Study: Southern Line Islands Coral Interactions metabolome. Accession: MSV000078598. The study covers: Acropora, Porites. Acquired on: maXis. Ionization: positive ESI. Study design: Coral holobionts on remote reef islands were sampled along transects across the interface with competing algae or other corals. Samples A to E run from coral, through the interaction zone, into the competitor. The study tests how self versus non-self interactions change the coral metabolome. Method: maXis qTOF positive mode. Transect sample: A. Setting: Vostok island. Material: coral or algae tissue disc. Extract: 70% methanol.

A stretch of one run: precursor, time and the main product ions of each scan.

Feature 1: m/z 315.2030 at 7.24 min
strong (>30%): 97.9392 136.9311 148.9351 158.0979 285.1712
medium (5-30%): 109.1013 118.9186 131.1177 138.1352 143.0865 148.0523 149.0226 149.0984 151.1366 154.9406 155.9878 159.1156 162.9419 183.0595 190.9604 192.9596 208.9886 212.8794 212.9840 227.9501 229.9770 239.0257 250.1183

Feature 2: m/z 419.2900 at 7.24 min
strong (>30%): 107.0837 125.1010 127.0352 136.9322 139.9634 142.0574 146.0226 149.0202 149.0960 153.0511 161.8766 171.0639 175.1042 191.0759 194.1974 213.7747 226.1477 253.1109 254.1223 282.3349 293.1372 308.3410 333.1708 371.2455 377.1693 401.2631 416.2462 417.2812

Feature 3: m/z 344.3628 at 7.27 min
strong (>30%): 98.1011 109.1057 114.0906 119.0854 136.9378 137.0895 139.0047 154.9459 161.9808 172.9490 174.9492 179.1414 179.9788 193.0909 207.1202 225.0690 240.2772 265.1417 265.9687 277.1823 294.8963 317.2012
medium (5-30%): 133.0991 213.1036 234.9481 248.8739 296.8992 323.2238

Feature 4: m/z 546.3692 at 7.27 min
strong (>30%): 104.1070 192.9573 210.0938 277.1392 293.1691 303.2013 461.2316 479.2395 487.2770 488.2869 504.2798
medium (5-30%): 146.9850 147.0805 184.0748 194.0565 203.0727 234.1495 250.2637 272.9472 277.1827 279.1707 280.1293 281.1663 289.1484 291.0739 351.1283 387.2221 449.2778

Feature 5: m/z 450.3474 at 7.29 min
strong (>30%): 432.3254 433.3295
medium (5-30%): 69.0256 97.1042 108.0212 109.0070 123.0507 126.0307 153.0294 164.0475 165.0477 182.0606 221.1065 237.1100 294.1791 332.1989 335.2130 340.2680 341.2453 358.2871 376.3005 377.3149 389.3008 406.2397 430.2714 432.0212 434.3339 448.3051

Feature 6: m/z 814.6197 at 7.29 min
strong (>30%): 349.2741 350.2777
medium (5-30%): 351.2849 449.3033 463.3004 466.3305 467.3316 489.3256
weak (<5%): 178.0005 185.1150 193.8210 198.0500 214.1102 235.1618 349.3372 361.1725 368.0475 403.1987 415.2556 419.2536 447.2996 449.3329 453.2354 467.3736 488.3138 517.3190 691.9391 695.8660

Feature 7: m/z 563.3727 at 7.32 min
strong (>30%): 293.1727
medium (5-30%): 294.1755 295.1888 561.3992
weak (<5%): 74.9760 91.8677 99.0439 106.9175 179.1418 234.1165 235.2172 244.2803 277.2393 290.1619 291.0304 293.2484 295.1123 297.2369 319.1119 342.1325 348.9957 401.1758 418.4560 445.2674 472.7338 479.3551 520.2621 522.2797

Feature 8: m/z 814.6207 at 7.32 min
strong (>30%): 349.2740 350.2779
medium (5-30%): 466.3287 488.3087
weak (<5%): 131.1684 137.0572 179.1445 198.0560 223.8083 290.8573 312.3311 326.7299 331.2606 333.1615 348.9771 350.1233 351.2804 389.2613 420.3432 425.3158 443.3795 449.2527 449.4308 451.2639 466.4025 467.3346 489.3218 632.8065

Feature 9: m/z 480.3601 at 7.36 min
strong (>30%): 308.3307 309.3332
medium (5-30%): 98.9849 104.1058 122.1027 155.0082 156.0151 310.3354 316.6653 326.3408 327.3478 356.6541 477.3079 478.3238
weak (<5%): 98.0936 101.0570 105.1115 165.1187 166.0638 173.0201 268.1407 284.0966 293.0731 293.1641 302.0406 303.2455 380.1645 393.0470

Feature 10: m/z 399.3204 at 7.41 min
strong (>30%): 98.9860 104.1060 109.1096 112.9897 117.0516 119.0845 121.1042 122.9775 131.0858 143.0913 184.0765 184.1059 208.0977 217.1580 228.1937 228.9782 239.0134 242.0446 269.2959 276.6915 283.1114 286.3220 288.1874 302.1965 311.2937 312.2995 325.3665 347.3453

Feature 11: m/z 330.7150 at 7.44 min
strong (>30%): 108.9912 118.0896 118.9216 137.0543 149.0324 149.1320 157.1010 163.1503 184.0769 210.9627 212.0353 214.9580 222.0232 225.0686 228.9761 240.0238 240.2643 251.1677 256.0106 275.1762 276.1819 291.1752 295.1761 296.0481 296.1309 311.2277 317.6722 329.1543

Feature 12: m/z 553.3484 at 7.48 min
strong (>30%): 119.0853 128.0696 142.1308 143.0832 157.1024 159.1210 181.1026 196.1258 198.1584 199.1458 209.1308 211.1453 219.1036 220.1245 242.1092 250.1737 259.1426 260.1796 265.1244 265.1654 277.1867 283.1592 290.1092 291.2120 301.1944 305.9999 309.2018 386.2107

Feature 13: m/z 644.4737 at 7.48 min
strong (>30%): 68.9113 104.1051 132.1020 133.1055 165.0802 221.0049 224.1286 225.1243 234.0633 254.1093 263.1954 283.0941 283.1209 288.9374 306.1809 308.2601 315.1862 331.2042 340.2628 376.2319 376.3126 390.2500 401.2490 475.2181 494.7838 560.6692 615.3904 638.1259

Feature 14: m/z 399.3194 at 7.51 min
strong (>30%): 109.0991 114.0901 121.0974 123.0833 125.0942 135.1015 135.1177 147.1140 151.1560 175.0118 175.1514 193.0866 196.1213 213.1609 225.1698 228.9727 232.1247 273.1041 277.0554 286.3100 290.2076 307.1396 308.2218 311.2974 321.1684 329.1646 343.2211 397.4270

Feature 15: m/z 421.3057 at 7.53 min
strong (>30%): 109.1013 120.9684 147.0370 149.0931 152.1096 153.0537 159.0855 160.0837 175.1438 179.1091 208.1207 213.9961 248.9174 250.1360 283.1081 311.8952 320.2280 324.1900 325.2265 334.0944 341.1783 359.2715 362.2808 363.1640 368.1917 403.2018 403.2802 419.2802

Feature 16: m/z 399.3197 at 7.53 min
strong (>30%): 109.0681 121.1020 126.1160 133.0667 133.1034 147.1142 151.1146 157.0986 166.0229 183.1161 185.1064 209.0492 215.0630 222.1311 277.0824 277.1785 279.1536 286.3065 287.3096 288.3361 290.2081 292.9099 294.8992 304.1268 351.1765 366.4104 368.2032 397.2264

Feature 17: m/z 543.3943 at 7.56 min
strong (>30%): 97.1001 98.0970 117.0926 139.1219 157.1061 163.1149 175.1360 203.1320 255.1548 274.1451 283.2355 286.3020 290.2184 291.1617 292.0217 313.2255 317.2504 350.9008 356.3315 365.8698 371.2804 379.2730 399.1836 451.5033 451.9982 485.3163 485.3825 486.2976

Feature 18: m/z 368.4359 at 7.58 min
strong (>30%): 98.1029 106.0668 111.0392 121.1008 123.0813 136.1100 144.1695 147.0757 150.0937 156.1749 175.1412 177.1117 179.1811 190.1583 191.0348 196.1440 207.0569 254.2836 255.1580 255.2756 256.3013 281.9607 282.0677 291.0939 327.2018 333.2983
medium (5-30%): 116.0632 163.0716

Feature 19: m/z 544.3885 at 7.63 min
strong (>30%): 485.2997
medium (5-30%): 100.1141 104.1087 117.0970 118.1223 131.0906 146.9850 164.9887 239.1246 263.1167 263.1877 265.0995 265.1772 269.0645 292.1479 314.1741 335.1909 347.2013 379.0138 389.3084 391.2587 455.3010 461.7920 465.2587 468.2859 486.3082 487.3141 487.3200

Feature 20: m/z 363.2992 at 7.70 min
strong (>30%): 129.0726 144.0880 194.1172 212.1297 303.2627 306.0732
medium (5-30%): 73.8766 102.9515 104.9666 105.0669 116.9868 119.0843 120.9332 123.0921 123.1142 155.0445 166.1177 174.9460 176.1036 179.0848 204.8998 224.1227 237.0877 243.1169 249.1149 279.1764 317.1505 325.2152

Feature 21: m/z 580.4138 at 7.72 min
strong (>30%): 174.1124 254.0793 302.2076 303.2098
medium (5-30%): 98.9820 101.0961 109.0659 131.0698 144.0857 147.0779 155.8263 156.1032 173.8947 175.1160 208.1017 233.0750 292.1642 292.8620 320.2563 325.1761 341.1812 361.2736 441.1213 461.2696 491.3670 517.3582 522.3886 578.3582

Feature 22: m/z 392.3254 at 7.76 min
strong (>30%): 262.1761 263.1807
medium (5-30%): 108.0478 118.0377 119.0519 123.0834 133.0161 136.0716 142.9151 150.0692 150.0863 155.0818 201.0494 233.0872 234.1550 235.1245 248.1646 265.1106 267.1685 273.1636 276.1918 276.2579 285.1725 289.1375 303.1972 337.1389 337.2339 348.2361

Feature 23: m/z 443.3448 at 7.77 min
strong (>30%): 109.0576 123.0413 139.0279 142.9413 149.1295 157.0810 161.0647 175.1147 207.1312 209.1901 213.0740 235.1490 240.1440 257.1199 269.1031 279.1269 297.1249 318.2151 332.9638 333.2726 345.8630 354.3501 382.2943 386.8570 390.2349 423.4442 440.7829 441.3012

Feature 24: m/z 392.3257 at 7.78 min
strong (>30%): 262.1787 263.1816
medium (5-30%): 108.0437 123.0416 126.0245 128.0569 131.0039 149.0231 151.1025 169.0345 174.1129 184.0736 187.1567 189.0265 202.1234 207.0082 217.1083 225.0419 236.1299 250.1784 263.0423 267.1154 276.1942 277.1356 277.2018 285.2421 335.1978 390.2825

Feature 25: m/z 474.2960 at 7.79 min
strong (>30%): 94.0415 103.0527 107.0839 113.1231 121.0977 133.0622 175.1092 177.1620 196.1273 202.1188 220.1233 238.1388 262.1230 262.1810 267.1544 302.1298 354.2356 362.1538 374.3086 414.2571 416.1858 459.1137
medium (5-30%): 165.0474 174.1207 179.1785 194.1117 281.1626 289.8388

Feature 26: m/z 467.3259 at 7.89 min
strong (>30%): 140.9934 165.0879
medium (5-30%): 97.1019 127.1013 137.1031 149.1295 155.1115 179.0636 181.0105 195.0970 197.0140 206.9736 246.1366 255.0940 261.1471 263.1515 268.1732 282.1174 294.3167 311.1818 312.0074 317.1862 341.2074 357.0226 367.1969 383.1468 464.3006 465.4764

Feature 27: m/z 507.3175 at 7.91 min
strong (>30%): 151.0702 162.9791 179.0678 184.0744 197.1259 237.1641 253.1405 254.2858 273.0381 283.2314 290.1939 295.1980 335.1714 336.1821 371.2274 375.2245 377.7386 395.1690 403.2678 419.3291 429.2838 445.2653 447.2733 448.2876 449.2338 449.3351 450.3186 505.3304

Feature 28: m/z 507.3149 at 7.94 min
strong (>30%): 109.0998 120.9988 135.1129 139.1473 153.1345 179.0646 184.0720 197.0784 198.0814 212.1277 219.9969 236.1365 267.1243 282.3196 306.1912 314.2009 323.2151 336.1729 345.0521 349.2053 404.3325 426.3131 448.2982 449.2974 489.2899 490.3017 504.3264 505.3305

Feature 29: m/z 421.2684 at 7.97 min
strong (>30%): 153.0554 171.0634
medium (5-30%): 98.9781 119.0432 125.0610 135.1200 142.0741 147.1142 154.0564 165.0447 197.1319 214.1591 225.1193 225.1462 248.1173 264.0986 283.2119 292.1949 293.1359 306.2826 309.1275 327.2180 361.2407 362.2466 365.1828 396.8088 419.2600 419.3169

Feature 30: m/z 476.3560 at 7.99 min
strong (>30%): 343.1942 344.1950
medium (5-30%): 107.0870 117.0882 121.0713 124.1235 133.0843 149.1378 163.1444 201.1652 205.1566 208.1454 219.1304 224.9820 235.0971 236.0288 244.2357 249.1875 265.1217 303.1349 305.2447 322.7509 325.1870 325.2157 361.2076 362.2090 363.1712 473.3180
